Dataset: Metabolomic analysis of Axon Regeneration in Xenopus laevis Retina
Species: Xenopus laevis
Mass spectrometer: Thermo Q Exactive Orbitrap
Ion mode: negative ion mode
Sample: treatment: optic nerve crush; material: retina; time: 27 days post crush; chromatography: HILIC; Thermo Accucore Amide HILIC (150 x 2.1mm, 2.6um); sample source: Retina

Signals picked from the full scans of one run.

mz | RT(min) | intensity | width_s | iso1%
98.906 | 0.55 | 8.1e3 | 14 | -
197.889 | 0.55 | 6.6e3 | 8 | -
171.870 | 0.55 | 6.3e3 | 8 | -
118.013 | 0.55 | 6.2e3 | 13 | -
146.891 | 0.55 | 5.0e3 | 20 | -
126.935 | 0.55 | 4.3e3 | 14 | -
181.860 | 0.55 | 4.1e3 | 16 | -
222.080 | 0.55 | 4.1e3 | 20 | -
203.799 | 0.55 | 3.9e3 | 14 | -
188.861 | 0.55 | 3.7e3 | 8 | -
172.941 | 0.55 | 3.3e3 | 12 | -
258.047 | 0.55 | 3.2e3 | 19 | -
199.886 | 0.55 | 3.0e3 | 10 | -
298.741 | 0.55 | 2.7e3 | 23 | -
130.957 | 0.55 | 2.7e3 | 6 | -
249.099 | 0.55 | 2.2e3 | 18 | -
179.862 | 0.57 | 7.9e3 | 20 | -
107.993 | 0.59 | 2.7e4 | 8 | -
194.924 | 0.59 | 5.1e3 | 16 | -
100.904 | 0.59 | 4.9e3 | 7 | -
84.950 | 0.59 | 4.5e3 | 8 | -
100.903 | 0.59 | 3.5e3 | 9 | -
260.140 | 0.59 | 3.4e3 | 20 | -
216.877 | 0.59 | 3.1e3 | 25 | -
182.899 | 0.59 | 2.9e3 | 14 | -
267.848 | 0.59 | 2.8e3 | 13 | -
352.854 | 0.59 | 2.3e3 | 25 | -
128.958 | 0.61 | 4.5e4 | 4 | -
172.867 | 0.61 | 3.8e4 | 15 | -
305.963 | 0.61 | 3.8e4 | 15 | 14
421.227 | 0.61 | 3.8e4 | 4 | 23
146.938 | 0.61 | 3.4e4 | 5 | -
158.846 | 0.61 | 3.4e4 | 12 | -
189.931 | 0.61 | 3.2e4 | 5 | -
139.001 | 0.61 | 3.2e4 | 16 | -
142.896 | 0.61 | 2.9e4 | 9 | -
316.948 | 0.61 | 2.4e4 | 4 | -
129.975 | 0.61 | 2.2e4 | 4 | -
123.901 | 0.61 | 2.1e4 | 10 | -
214.135 | 0.61 | 1.8e4 | 8 | -
166.832 | 0.61 | 1.8e4 | 15 | -
178.815 | 0.61 | 1.7e4 | 10 | -
200.119 | 0.61 | 1.7e4 | 10 | -
235.926 | 0.61 | 1.6e4 | 7 | -
227.793 | 0.61 | 1.6e4 | 10 | -
255.822 | 0.61 | 1.5e4 | 4 | -
176.817 | 0.61 | 1.5e4 | 5 | -
102.956 | 0.61 | 1.4e4 | 10 | -
258.916 | 0.61 | 1.4e4 | 8 | -
257.819 | 0.61 | 1.4e4 | 4 | -
161.842 | 0.61 | 1.4e4 | 10 | -
191.854 | 0.61 | 1.3e4 | 15 | -
179.902 | 0.61 | 1.3e4 | 8 | -
144.894 | 0.61 | 1.3e4 | 14 | -
230.766 | 0.61 | 1.2e4 | 7 | -
309.958 | 0.61 | 1.2e4 | 8 | -
384.936 | 0.61 | 1.2e4 | 4 | -
126.880 | 0.61 | 1.1e4 | 9 | -
248.887 | 0.61 | 1.1e4 | 7 | -
231.931 | 0.61 | 1.1e4 | 7 | -
232.763 | 0.61 | 1.1e4 | 5 | -
173.084 | 0.61 | 1.0e4 | 5 | -
144.893 | 0.61 | 1.0e4 | 7 | -
264.934 | 0.61 | 1.0e4 | 4 | -
125.899 | 0.61 | 9.1e3 | 5 | -
256.049 | 0.61 | 8.9e3 | 5 | -
138.005 | 0.61 | 8.8e3 | 21 | -
386.075 | 0.61 | 8.6e3 | 21 | -
196.946 | 0.61 | 8.4e3 | 4 | -
170.943 | 0.61 | 8.4e3 | 4 | -
185.865 | 0.61 | 8.4e3 | 21 | -
128.877 | 0.61 | 8.3e3 | 4 | -
336.859 | 0.61 | 8.0e3 | 8 | -
238.931 | 0.61 | 7.9e3 | 4 | -
152.924 | 0.61 | 7.8e3 | 8 | -
188.932 | 0.61 | 7.5e3 | 8 | -
146.965 | 0.61 | 7.2e3 | 9 | -
169.873 | 0.61 | 7.1e3 | 20 | -
234.761 | 0.61 | 6.8e3 | 6 | -
452.923 | 0.61 | 6.7e3 | 5 | -
332.922 | 0.61 | 6.6e3 | 4 | -
108.934 | 0.61 | 6.3e3 | 5 | -
145.941 | 0.61 | 6.1e3 | 24 | -
119.946 | 0.61 | 6.0e3 | 8 | -
104.953 | 0.61 | 5.9e3 | 13 | -
225.897 | 0.61 | 5.9e3 | 9 | -
197.963 | 0.61 | 5.9e3 | 4 | -
238.858 | 0.61 | 5.7e3 | 8 | -
178.904 | 0.61 | 5.6e3 | 9 | -
181.899 | 0.61 | 5.4e3 | 8 | -
400.909 | 0.61 | 5.3e3 | 10 | -
326.830 | 0.61 | 5.2e3 | 10 | -
174.864 | 0.61 | 5.1e3 | 8 | -
336.078 | 0.61 | 5.0e3 | 21 | -
250.111 | 0.61 | 4.9e3 | 8 | -
383.157 | 0.61 | 4.7e3 | 15 | -
125.898 | 0.61 | 4.5e3 | 9 | -
335.862 | 0.61 | 4.3e3 | 7 | -
391.189 | 0.61 | 4.2e3 | 20 | -
160.838 | 0.61 | 4.1e3 | 9 | -
316.801 | 0.61 | 4.1e3 | 15 | -
326.903 | 0.61 | 3.9e3 | 16 | -
154.923 | 0.61 | 3.8e3 | 9 | -
308.769 | 0.61 | 3.8e3 | 8 | -
236.096 | 0.61 | 3.7e3 | 16 | -
306.919 | 0.61 | 3.5e3 | 10 | -
116.927 | 0.61 | 3.4e3 | 7 | -
250.884 | 0.61 | 3.3e3 | 7 | -
121.003 | 0.61 | 2.6e3 | 18 | -
245.947 | 0.61 | 2.4e3 | 25 | -
236.759 | 0.61 | 2.4e3 | 26 | -
209.061 | 0.61 | 2.3e3 | 16 | -
307.773 | 0.61 | 2.3e3 | 22 | -
118.004 | 0.62 | 4.2e3 | 21 | -
168.875 | 0.62 | 3.3e3 | 15 | -
88.003 | 0.62 | 3.0e3 | 10 | -
298.943 | 0.64 | 1.5e4 | 5 | -
134.861 | 0.64 | 8.1e3 | 7 | -
148.952 | 0.64 | 3.6e3 | 6 | -
279.056 | 0.64 | 3.3e3 | 13 | -
314.729 | 0.64 | 2.9e3 | 15 | -
229.791 | 0.64 | 2.9e3 | 10 | -
92.927 | 0.67 | 4.1e3 | 14 | -
386.841 | 0.67 | 2.8e3 | 15 | -
137.008 | 0.71 | 3.6e4 | 7 | -
159.869 | 0.71 | 3.4e4 | 4 | -
189.931 | 0.71 | 3.2e4 | 4 | -
128.958 | 0.71 | 3.1e4 | 8 | -
186.001 | 0.71 | 1.3e4 | 4 | -
132.870 | 0.71 | 1.2e4 | 5 | -
214.880 | 0.71 | 1.1e4 | 5 | -
326.830 | 0.71 | 7.5e3 | 4 | -
259.816 | 0.71 | 5.8e3 | 10 | -
253.773 | 0.71 | 5.5e3 | 5 | -
174.094 | 0.71 | 5.5e3 | 8 | -
306.772 | 0.71 | 5.0e3 | 10 | -
156.056 | 0.71 | 4.7e3 | 21 | -
308.964 | 0.71 | 4.3e3 | 15 | -
246.125 | 0.71 | 4.2e3 | 7 | -
118.930 | 0.71 | 4.1e3 | 18 | -
315.804 | 0.71 | 3.9e3 | 10 | -
144.942 | 0.71 | 3.7e3 | 17 | -
156.996 | 0.71 | 3.5e3 | 13 | -
124.954 | 0.71 | 3.0e3 | 17 | -
107.985 | 0.71 | 2.7e3 | 9 | -
338.859 | 0.71 | 2.7e3 | 24 | -
156.872 | 0.71 | 2.5e3 | 9 | -
215.138 | 0.73 | 2.3e3 | 7 | -
158.846 | 0.78 | 4.7e4 | 8 | -
105.959 | 0.78 | 4.2e4 | 5 | -
172.867 | 0.78 | 4.1e4 | 6 | -
248.960 | 0.78 | 3.6e4 | 4 | -
421.227 | 0.78 | 3.4e4 | 4 | -
146.938 | 0.78 | 3.4e4 | 4 | -
189.931 | 0.78 | 3.4e4 | 4 | -
128.958 | 0.78 | 3.2e4 | 4 | -
139.001 | 0.78 | 2.9e4 | 5 | -
142.896 | 0.78 | 2.8e4 | 5 | -
182.896 | 0.78 | 2.3e4 | 4 | -
186.103 | 0.78 | 2.3e4 | 4 | -
214.135 | 0.78 | 2.1e4 | 4 | -
129.975 | 0.78 | 2.0e4 | 4 | -
135.970 | 0.78 | 2.0e4 | 6 | -
136.909 | 0.78 | 1.9e4 | 7 | -
186.001 | 0.78 | 1.8e4 | 4 | -
235.926 | 0.78 | 1.7e4 | 6 | -
178.815 | 0.78 | 1.7e4 | 4 | -
209.068 | 0.78 | 1.6e4 | 6 | -
200.119 | 0.78 | 1.6e4 | 4 | -
316.948 | 0.78 | 1.6e4 | 4 | -
126.880 | 0.78 | 1.5e4 | 4 | -
191.854 | 0.78 | 1.4e4 | 10 | -
258.916 | 0.78 | 1.3e4 | 5 | -
173.084 | 0.78 | 1.3e4 | 4 | -
179.902 | 0.78 | 1.3e4 | 10 | -
231.931 | 0.78 | 1.2e4 | 6 | -
214.879 | 0.78 | 1.2e4 | 6 | -
248.887 | 0.78 | 1.0e4 | 5 | -
128.877 | 0.78 | 9.2e3 | 10 | -
152.924 | 0.78 | 8.9e3 | 7 | -
326.830 | 0.78 | 8.9e3 | 4 | -
169.873 | 0.78 | 8.8e3 | 10 | -
102.956 | 0.78 | 8.8e3 | 5 | -
188.932 | 0.78 | 8.4e3 | 9 | -
196.946 | 0.78 | 7.5e3 | 4 | -
206.012 | 0.78 | 7.1e3 | 4 | -
174.864 | 0.78 | 6.7e3 | 6 | -
171.870 | 0.78 | 6.5e3 | 4 | -
336.078 | 0.78 | 6.5e3 | 4 | -
225.897 | 0.78 | 6.2e3 | 6 | -
112.982 | 0.78 | 5.8e3 | 10 | -
316.801 | 0.78 | 5.4e3 | 8 | 29
197.889 | 0.78 | 5.1e3 | 6 | -
125.898 | 0.78 | 5.0e3 | 4 | -
182.874 | 0.78 | 4.8e3 | 5 | -
312.731 | 0.78 | 4.7e3 | 16 | -
257.919 | 0.78 | 4.2e3 | 15 | -
260.099 | 0.78 | 4.1e3 | 7 | -
143.864 | 0.78 | 4.0e3 | 8 | -
110.933 | 0.78 | 3.9e3 | 17 | -
277.131 | 0.78 | 3.6e3 | 24 | -
232.109 | 0.78 | 3.4e3 | 14 | -
314.112 | 0.78 | 3.3e3 | 5 | -
107.955 | 0.78 | 3.2e3 | 4 | -
135.912 | 0.78 | 3.2e3 | 9 | -
127.896 | 0.78 | 3.1e3 | 3 | -
161.875 | 0.78 | 2.6e3 | 31 | -
199.886 | 0.78 | 2.4e3 | 13 | -
112.987 | 0.80 | 4.3e3 | 6 | -
200.871 | 0.80 | 4.0e3 | 6 | -
222.080 | 0.80 | 2.8e3 | 7 | -
246.805 | 0.81 | 2.1e4 | 5 | -
244.807 | 0.81 | 2.1e4 | 5 | -
248.802 | 0.81 | 7.6e3 | 5 | -
123.910 | 0.81 | 5.6e3 | 4 | -
167.900 | 0.81 | 3.7e3 | 4 | -
197.922 | 0.81 | 3.2e3 | 10 | -
182.874 | 0.83 | 1.3e4 | 4 | -
198.808 | 0.83 | 1.2e4 | 7 | -
255.770 | 0.83 | 1.1e4 | 9 | -
253.773 | 0.83 | 1.0e4 | 13 | -
257.768 | 0.83 | 6.6e3 | 15 | -
267.813 | 0.83 | 4.3e3 | 7 | -
269.811 | 0.83 | 4.1e3 | 5 | -
210.900 | 0.85 | 5.0e3 | 10 | -
82.971 | 0.87 | 3.9e4 | 10 | -
107.993 | 0.87 | 1.8e4 | 9 | -
165.902 | 0.87 | 1.2e4 | 9 | -
91.005 | 0.87 | 6.0e3 | 5 | -
123.910 | 0.87 | 4.6e3 | 4 | -
179.877 | 0.87 | 2.9e3 | 12 | -
162.902 | 0.87 | 2.4e3 | 16 | -
185.845 | 0.88 | 4.2e4 | 4 | -
231.071 | 0.88 | 2.3e4 | 4 | 14
121.912 | 0.88 | 1.1e4 | 13 | -
179.879 | 0.88 | 8.8e3 | 8 | -
187.842 | 0.88 | 8.6e3 | 4 | -
210.867 | 0.88 | 8.0e3 | 4 | -
103.980 | 0.88 | 5.9e3 | 6 | -
181.852 | 0.88 | 5.5e3 | 4 | -
216.821 | 0.88 | 4.9e3 | 8 | -
146.907 | 0.88 | 4.9e3 | 13 | -
171.870 | 0.88 | 4.6e3 | 6 | -
162.842 | 0.88 | 4.1e3 | 8 | -
276.779 | 0.88 | 4.0e3 | 9 | -
87.002 | 0.88 | 3.6e3 | 12 | -
223.878 | 0.88 | 3.1e3 | 13 | -
172.867 | 0.95 | 4.5e4 | 4 | -
222.811 | 0.95 | 4.5e4 | 4 | -
159.869 | 0.95 | 4.0e4 | 4 | -
166.832 | 0.95 | 3.8e4 | 4 | -
255.822 | 0.95 | 3.5e4 | 4 | -
248.960 | 0.95 | 3.4e4 | 4 | -
257.819 | 0.95 | 3.4e4 | 4 | -
209.833 | 0.95 | 3.3e4 | 4 | -
189.931 | 0.95 | 2.6e4 | 4 | -
128.958 | 0.95 | 2.5e4 | 4 | -
68.994 | 0.95 | 2.5e4 | 5 | -
196.811 | 0.95 | 2.3e4 | 15 | 23
146.938 | 0.95 | 2.2e4 | 4 | -
228.846 | 0.95 | 1.6e4 | 3 | -
241.823 | 0.95 | 1.4e4 | 4 | -
258.916 | 0.95 | 1.3e4 | 4 | -
235.926 | 0.95 | 1.3e4 | 4 | -
210.867 | 0.95 | 1.3e4 | 4 | -
259.816 | 0.95 | 1.2e4 | 4 | -
179.883 | 0.95 | 1.2e4 | 4 | -
139.001 | 0.95 | 1.2e4 | 12 | -
231.931 | 0.95 | 1.1e4 | 4 | 15
206.854 | 0.95 | 1.1e4 | 5 | -
325.184 | 0.95 | 1.1e4 | 4 | -
230.843 | 0.95 | 1.0e4 | 3 | -
136.909 | 0.95 | 9.9e3 | 4 | -
135.970 | 0.95 | 9.6e3 | 9 | -
128.877 | 0.95 | 9.6e3 | 4 | -
181.852 | 0.95 | 9.3e3 | 4 | -
216.821 | 0.95 | 9.3e3 | 3 | -
384.936 | 0.95 | 9.1e3 | 4 | -
243.820 | 0.95 | 8.9e3 | 4 | -
126.904 | 0.95 | 8.0e3 | 8 | -
159.844 | 0.95 | 7.9e3 | 7 | -
247.810 | 0.95 | 7.7e3 | 5 | -
203.905 | 0.95 | 7.2e3 | 7 | -
174.864 | 0.95 | 6.9e3 | 4 | -
232.764 | 0.95 | 6.3e3 | 6 | -
163.846 | 0.95 | 5.8e3 | 4 | -
159.878 | 0.95 | 5.3e3 | 9 | -
161.849 | 0.95 | 5.1e3 | 4 | -
187.041 | 0.95 | 5.1e3 | 9 | -
168.875 | 0.95 | 5.1e3 | 12 | -
195.805 | 0.95 | 5.0e3 | 7 | -
211.018 | 0.95 | 4.6e3 | 5 | -
197.963 | 0.95 | 4.6e3 | 6 | -
188.933 | 0.95 | 4.5e3 | 4 | -
177.844 | 0.95 | 4.5e3 | 7 | -
326.903 | 0.95 | 4.4e3 | 6 | -
452.923 | 0.95 | 4.3e3 | 14 | -
188.861 | 0.95 | 4.1e3 | 6 | -
339.200 | 0.95 | 4.0e3 | 8 | -
490.072 | 0.95 | 3.8e3 | 14 | -
219.817 | 0.95 | 3.7e3 | 13 | -
224.808 | 0.95 | 3.6e3 | 8 | -
204.791 | 0.95 | 3.5e3 | 5 | -
182.996 | 0.95 | 3.2e3 | 7 | -
488.075 | 0.95 | 3.2e3 | 18 | -
122.975 | 0.95 | 3.0e3 | 6 | -
181.877 | 0.95 | 2.9e3 | 9 | -
206.840 | 0.95 | 2.8e3 | 7 | -
114.935 | 0.95 | 2.6e3 | 12 | -
125.872 | 0.95 | 2.6e3 | 29 | -
206.789 | 0.95 | 2.5e3 | 20 | -
156.872 | 0.95 | 2.4e3 | 14 | -
68.994 | 1.02 | 2.3e4 | 5 | -
222.811 | 1.09 | 4.5e4 | 5 | -
180.972 | 1.09 | 4.5e4 | 5 | -
172.867 | 1.09 | 3.6e4 | 6 | -
163.839 | 1.09 | 2.6e4 | 5 | -
421.227 | 1.09 | 2.4e4 | 5 | -
137.008 | 1.09 | 2.4e4 | 3 | -
128.958 | 1.09 | 2.2e4 | 3 | -
228.846 | 1.09 | 2.0e4 | 6 | -
146.938 | 1.09 | 1.8e4 | 5 | -
187.842 | 1.09 | 1.7e4 | 5 | -
316.948 | 1.09 | 1.3e4 | 5 | -
259.816 | 1.09 | 1.3e4 | 5 | -
135.970 | 1.09 | 1.2e4 | 10 | -
126.880 | 1.09 | 1.2e4 | 5 | -
230.843 | 1.09 | 1.2e4 | 6 | -
181.852 | 1.09 | 1.2e4 | 5 | -
325.184 | 1.09 | 1.2e4 | 5 | -
193.877 | 1.09 | 1.1e4 | 6 | -
159.844 | 1.09 | 8.1e3 | 5 | -
102.956 | 1.09 | 7.9e3 | 4 | -
203.844 | 1.09 | 7.7e3 | 6 | -
197.802 | 1.09 | 7.4e3 | 15 | -
336.859 | 1.09 | 7.0e3 | 14 | -
171.870 | 1.09 | 6.9e3 | 5 | -
311.169 | 1.09 | 6.3e3 | 5 | -
161.849 | 1.09 | 6.3e3 | 5 | -
160.838 | 1.09 | 6.3e3 | 7 | -
384.936 | 1.09 | 6.3e3 | 9 | -
243.820 | 1.09 | 5.9e3 | 9 | -
265.148 | 1.09 | 5.3e3 | 10 | -
208.851 | 1.09 | 4.8e3 | 8 | -
224.808 | 1.09 | 4.6e3 | 8 | -
253.827 | 1.09 | 3.4e3 | 8 | -
335.862 | 1.09 | 3.4e3 | 13 | -
87.712 | 1.09 | 3.2e3 | 10 | -
789.409 | 1.09 | 2.7e3 | 5 | -
255.822 | 1.11 | 3.6e4 | 6 | -
180.899 | 1.11 | 3.5e4 | 6 | -
148.006 | 1.11 | 2.7e4 | 6 | -
198.808 | 1.11 | 2.7e4 | 27 | -
161.842 | 1.11 | 2.6e4 | 6 | -
226.978 | 1.11 | 2.5e4 | 12 | -
248.960 | 1.11 | 2.4e4 | 6 | -
231.071 | 1.11 | 1.4e4 | 6 | -
206.854 | 1.11 | 1.4e4 | 6 | -
224.803 | 1.11 | 1.4e4 | 20 | -
182.896 | 1.11 | 1.2e4 | 6 | -
258.916 | 1.11 | 1.2e4 | 6 | -
179.902 | 1.11 | 9.6e3 | 6 | -
216.821 | 1.11 | 9.3e3 | 12 | -
169.873 | 1.11 | 7.7e3 | 6 | -
192.928 | 1.11 | 7.2e3 | 5 | -
196.946 | 1.11 | 6.3e3 | 10 | -
174.864 | 1.11 | 5.8e3 | 5 | -
241.758 | 1.11 | 5.7e3 | 18 | -
195.806 | 1.11 | 5.3e3 | 6 | -
170.943 | 1.11 | 5.1e3 | 6 | -
104.953 | 1.11 | 3.9e3 | 15 | -
339.200 | 1.11 | 3.6e3 | 13 | -
245.947 | 1.11 | 2.9e3 | 7 | -
221.814 | 1.11 | 2.9e3 | 14 | -
256.822 | 1.11 | 2.4e3 | 4 | -
186.001 | 1.13 | 4.4e4 | 8 | -
160.842 | 1.13 | 4.1e4 | 5 | -
93.007 | 1.13 | 2.1e4 | 4 | -
107.993 | 1.13 | 1.7e4 | 4 | -
82.953 | 1.13 | 1.6e4 | 4 | -
105.959 | 1.13 | 1.4e4 | 7 | -
144.991 | 1.13 | 1.3e4 | 6 | -
185.865 | 1.13 | 8.0e3 | 8 | -
103.980 | 1.13 | 7.4e3 | 4 | -
226.801 | 1.13 | 6.9e3 | 20 | -
162.835 | 1.13 | 6.1e3 | 12 | -
84.950 | 1.13 | 4.6e3 | 7 | -
256.049 | 1.13 | 3.9e3 | 15 | -
98.906 | 1.13 | 3.8e3 | 4 | -
257.919 | 1.13 | 3.4e3 | 4 | -
247.890 | 1.13 | 3.0e3 | 8 | -
199.799 | 1.13 | 2.9e3 | 27 | -
213.982 | 1.13 | 2.5e3 | 5 | -
257.819 | 1.22 | 4.5e4 | 4 | -
68.994 | 1.22 | 4.2e4 | 12 | -
287.084 | 1.22 | 3.9e4 | 5 | -
180.972 | 1.22 | 3.5e4 | 4 | -
173.091 | 1.22 | 3.2e4 | 4 | -
146.938 | 1.22 | 2.4e4 | 4 | -
182.874 | 1.22 | 2.2e4 | 4 | -
